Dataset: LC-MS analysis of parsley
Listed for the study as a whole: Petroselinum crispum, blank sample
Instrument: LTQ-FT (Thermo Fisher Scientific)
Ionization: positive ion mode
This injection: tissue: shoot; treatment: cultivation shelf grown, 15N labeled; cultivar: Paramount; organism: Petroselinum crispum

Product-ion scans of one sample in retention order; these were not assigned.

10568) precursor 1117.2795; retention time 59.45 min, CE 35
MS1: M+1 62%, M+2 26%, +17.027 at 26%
618.437	100
617.342	57
599.434	35
959.257	30
546.429	22
955.505	21
828.509	20
679.718	18
347.008	18
702.307	18
846.131	17
1055.795	17
704.154	16
1003.476	16
1087.176	16
1024.249	16
686.736	15
629.701	14
710.185	14
892.257	12
1063.947	12
788.307	12

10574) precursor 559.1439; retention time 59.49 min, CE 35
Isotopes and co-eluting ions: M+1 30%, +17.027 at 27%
541.271	100
540.276	25
311.212	18
526.959	15
523.396	12
550.485	12
516.946	12
271.156	11
515.654	10
549.818	9
531.585	8
512.372	7
455.227	7
309.231	7
394.453	6
439.441	6
479.294	6
514.856	6
395.160	6
494.820	6
496.173	5
317.091	5

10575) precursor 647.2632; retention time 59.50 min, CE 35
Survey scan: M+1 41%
525.222	100

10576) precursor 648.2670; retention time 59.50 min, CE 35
525.261	100
526.345	29
481.298	5

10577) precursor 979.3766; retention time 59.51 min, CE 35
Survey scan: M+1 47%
519.190	100
731.509	10
713.444	9
271.200	9
960.791	8
433.323	7
301.037	6
943.620	4

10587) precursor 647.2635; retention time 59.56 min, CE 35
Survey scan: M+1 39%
525.317	100
524.476	16
481.165	4

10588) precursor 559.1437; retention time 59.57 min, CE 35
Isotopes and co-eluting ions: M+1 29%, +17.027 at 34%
541.253	100
540.275	23
311.253	22
393.392	15
515.423	15
523.175	13
495.069	12
518.380	12
478.447	11
392.772	11
497.332	11
491.663	11
508.254	10
513.233	8
363.406	8
514.679	8
469.276	7
542.120	7
274.123	7
530.119	7
549.914	6
367.333	6

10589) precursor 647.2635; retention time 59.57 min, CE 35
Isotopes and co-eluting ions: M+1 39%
525.280	100
526.327	26
481.310	5

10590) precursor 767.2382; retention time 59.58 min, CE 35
633.340	100
632.428	31
749.284	23
723.934	16
519.328	9
613.285	9
717.444	9
302.068	8
735.368	8
591.314	8
538.538	8
709.911	7
730.601	7
739.260	7
520.313	6
551.218	6
634.621	6
681.256	6
748.508	5
614.319	5
549.303	5
548.542	5

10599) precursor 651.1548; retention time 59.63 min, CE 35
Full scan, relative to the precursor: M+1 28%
271.072	100
519.180	60
618.382	6
433.212	5
565.133	4

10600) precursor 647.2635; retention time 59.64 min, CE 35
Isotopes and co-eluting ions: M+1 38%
525.294	100
526.314	25
481.238	6

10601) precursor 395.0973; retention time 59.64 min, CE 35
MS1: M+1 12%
146.967	100
377.309	22
291.165	10
231.033	7
119.012	5
164.962	5
376.444	4
